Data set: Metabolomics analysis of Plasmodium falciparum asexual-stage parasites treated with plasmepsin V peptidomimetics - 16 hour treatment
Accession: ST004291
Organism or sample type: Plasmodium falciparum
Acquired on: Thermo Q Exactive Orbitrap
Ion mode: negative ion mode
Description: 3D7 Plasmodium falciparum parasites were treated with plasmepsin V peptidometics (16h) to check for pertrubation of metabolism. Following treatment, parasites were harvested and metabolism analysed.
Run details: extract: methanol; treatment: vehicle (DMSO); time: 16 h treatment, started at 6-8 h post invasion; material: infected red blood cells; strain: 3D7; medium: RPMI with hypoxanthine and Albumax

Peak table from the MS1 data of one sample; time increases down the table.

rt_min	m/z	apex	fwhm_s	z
0.04	724.771	7.0e4	5	-
0.12	719.097	7.3e4	7	-
0.16	188.907	8.2e4	7	-
0.16	800.771	7.4e4	11	-
0.17	822.753	8.9e4	18	-
0.17	767.749	8.5e4	10	-
0.17	188.953	6.1e4	14	-
0.21	825.230	8.0e4	9	-
0.24	984.176	7.2e4	10	-
0.25	188.911	1.3e5	4	-
0.25	228.893	9.9e4	5	-
0.25	122.952	9.9e4	9	-
0.25	100.975	9.5e4	5	-
0.27	228.969	6.2e4	14	-
0.27	641.826	6.0e4	7	-
0.29	504.859	8.4e4	4	-
0.29	557.843	6.9e4	9	-
0.29	100.994	6.4e4	12	-
0.30	738.112	6.3e4	11	-
0.32	972.684	7.6e4	7	-
0.33	739.262	1.0e5	13	-
0.35	820.781	7.6e4	6	-
0.37	944.023	8.9e4	12	-
0.37	864.736	8.7e4	25	-
0.37	580.315	7.4e4	7	-
0.38	825.229	9.0e4	12	-
0.38	188.925	7.8e4	7	-
0.40	101.061	7.6e4	19	-
0.40	122.951	7.5e4	5	-
0.40	754.419	6.9e4	12	-
0.40	655.290	5.9e4	19	-
0.41	730.785	6.5e4	11	-
0.43	100.973	6.5e4	19	-
0.43	702.793	6.4e4	11	-
0.45	228.894	7.3e4	8	-
0.46	1116.638	8.6e4	17	-
0.48	979.345	1.2e5	19	-
0.48	719.097	6.8e4	9	-
0.48	992.690	6.5e4	8	-
0.48	752.769	6.0e4	11	-
0.49	919.700	6.6e4	12	-
0.51	758.779	1.2e5	24	-
0.51	895.369	1.2e5	13	-
0.51	783.463	7.0e4	8	-
0.51	738.113	6.5e4	14	-
0.51	122.977	6.0e4	9	-
0.54	762.485	8.5e4	6	-
0.54	420.876	6.1e4	11	-
0.56	239.140	6.0e4	6	-
0.57	122.954	6.8e4	6	-
0.57	122.984	6.5e4	21	-
0.59	1001.333	8.6e4	28	-
0.59	928.716	7.8e4	5	-
0.59	100.975	7.6e4	6	-
0.59	100.997	7.3e4	11	-
0.62	125.900	6.8e4	11	-
0.64	683.773	6.1e4	8	-
0.65	822.753	8.6e4	13	-
0.67	789.738	8.3e4	10	-
0.67	825.229	8.0e4	7	-
0.67	648.119	7.8e4	19	-
0.67	154.087	6.7e4	9	-
0.69	932.694	7.0e4	7	-
0.69	993.677	6.4e4	10	-
0.69	767.749	6.2e4	10	-
0.70	557.293	6.4e4	5	-
0.72	339.200	6.7e4	22	-
0.72	100.979	6.5e4	10	-
0.73	792.245	9.7e4	13	-
0.73	560.317	9.2e4	16	-
0.73	1037.659	7.7e4	6	-
0.73	1120.630	7.5e4	9	-
0.73	188.911	7.3e4	5	-
0.73	228.895	7.1e4	5	-
0.73	228.973	7.1e4	6	-
0.75	736.799	9.5e4	18	-
0.75	825.061	6.2e4	8	-
0.78	769.771	8.6e4	7	-
0.80	188.906	1.1e5	18	-
0.80	738.110	9.3e4	9	-
0.80	919.702	7.4e4	4	-
0.80	1071.978	6.9e4	17	-
0.80	754.419	6.6e4	17	-
0.81	1001.336	9.4e4	8	-
0.81	746.756	8.7e4	17	-
0.83	825.228	8.0e4	12	-
0.83	206.960	7.4e4	10	-
0.83	792.748	6.6e4	4	-
0.85	906.739	6.6e4	8	-
0.86	122.978	7.1e4	10	-
0.88	560.817	9.0e4	30	-
0.88	652.791	8.3e4	37	-
0.88	236.105	6.4e4	6	-
0.89	188.910	1.3e5	4	-
0.89	188.925	1.1e5	25	-
0.89	188.962	9.8e4	6	-
0.89	100.974	9.4e4	8	-
0.89	122.952	8.2e4	6	-
0.89	432.371	6.5e4	4	-
0.91	730.783	9.9e4	11	-
0.91	966.012	9.6e4	6	-
0.91	864.733	8.5e4	16	-
0.91	100.979	8.4e4	16	-
0.91	702.793	7.8e4	6	-
0.91	122.958	7.7e4	33	-
0.91	1015.675	6.4e4	4	-
0.93	705.798	1.1e5	19	-
0.93	898.210	6.9e4	15	-
0.94	710.120	8.2e4	8	-
0.94	1120.631	7.8e4	14	-
0.96	813.736	1.1e5	24	-
0.96	1049.986	7.2e4	22	-
0.96	633.297	7.1e4	12	-
0.96	803.074	5.8e4	11	-
0.97	873.380	1.2e5	7	-
0.97	580.314	1.1e5	16	-
0.99	696.778	2.3e5	45	-
0.99	860.048	1.5e5	7	-
0.99	686.280	1.0e5	10	-
0.99	811.762	9.0e4	10	-
0.99	188.916	6.5e4	18	-
0.99	700.484	6.5e4	14	-
1.01	939.704	7.3e4	10	-
1.02	855.729	1.1e5	11	-
1.02	641.824	7.3e4	7	-
1.02	789.783	6.0e4	16	-
1.04	188.972	8.2e4	7	-
1.04	188.911	7.6e4	10	-
1.04	853.757	7.3e4	9	-
1.04	228.894	7.1e4	5	-
1.04	1116.640	6.8e4	12	-
1.05	1142.617	1.2e5	7	-
1.09	122.977	7.0e4	11	-
1.10	495.841	1.3e5	4	-
1.10	769.774	8.6e4	5	-
1.10	547.827	7.6e4	5	-
1.10	235.170	7.1e4	5	-
1.12	652.816	8.4e4	12	-
1.12	485.853	8.0e4	6	-
1.12	1037.655	6.5e4	6	-
1.12	732.428	5.8e4	11	-
1.13	168.962	7.6e4	29	-
1.13	909.710	6.2e4	12	-
1.15	100.973	6.4e4	35	-
1.17	1085.310	8.0e4	12	-
1.18	504.859	5.8e4	7	-
1.20	663.807	1.3e5	21	-
1.20	984.177	7.6e4	9	-
1.20	633.800	6.1e4	6	-
1.21	800.773	9.0e4	10	-
1.21	792.747	7.1e4	11	-
1.23	739.432	8.2e4	18	-
1.23	100.993	7.0e4	13	-
1.23	294.938	6.7e4	10	-
1.25	767.416	1.8e5	37	-
1.25	420.877	6.3e4	12	-
1.25	772.748	6.1e4	6	-
1.26	717.450	7.0e4	4	-
1.26	719.097	7.0e4	11	-
1.28	747.789	1.1e5	10	-
1.28	100.978	8.0e4	5	-
1.28	864.728	7.9e4	12	-
1.28	683.820	5.8e4	11	-
1.29	822.754	8.9e4	7	-
1.29	825.061	6.3e4	17	-
1.31	769.772	1.1e5	7	-
1.31	560.316	1.0e5	12	-
1.31	100.979	8.4e4	12	-
1.33	256.236	9.2e4	12	-
1.33	599.833	7.6e4	4	-
1.33	390.378	6.9e4	12	-
1.33	723.460	6.8e4	8	-
1.33	122.950	6.7e4	9	-
1.34	754.084	2.4e5	69	-
1.34	188.906	8.9e4	19	-
1.34	100.997	8.3e4	8	-
1.34	739.762	7.7e4	16	-
1.34	228.888	7.4e4	26	-
1.36	188.970	1.4e5	6	-
1.36	228.971	1.2e5	4	-
1.36	122.984	8.6e4	9	-
1.36	548.825	7.3e4	9	-
1.36	919.698	6.8e4	7	-
1.36	312.011	6.8e4	12	-
1.36	1116.639	6.5e4	8	-
1.37	100.998	8.7e4	9	-
1.37	817.398	7.7e4	32	-
1.37	212.075	6.6e4	5	-
1.37	184.997	5.8e4	8	-
1.39	188.925	1.1e5	19	-
1.39	853.755	7.4e4	7	-
1.40	294.869	8.8e4	14	-
1.40	171.139	8.4e4	10	-
1.40	1120.631	6.5e4	17	-
1.40	228.895	5.8e4	10	-
1.42	719.765	1.2e5	8	-
1.42	188.911	8.7e4	5	-
1.42	648.118	7.6e4	9	-
1.42	213.186	5.9e4	4	-
1.44	228.908	1.3e5	26	-
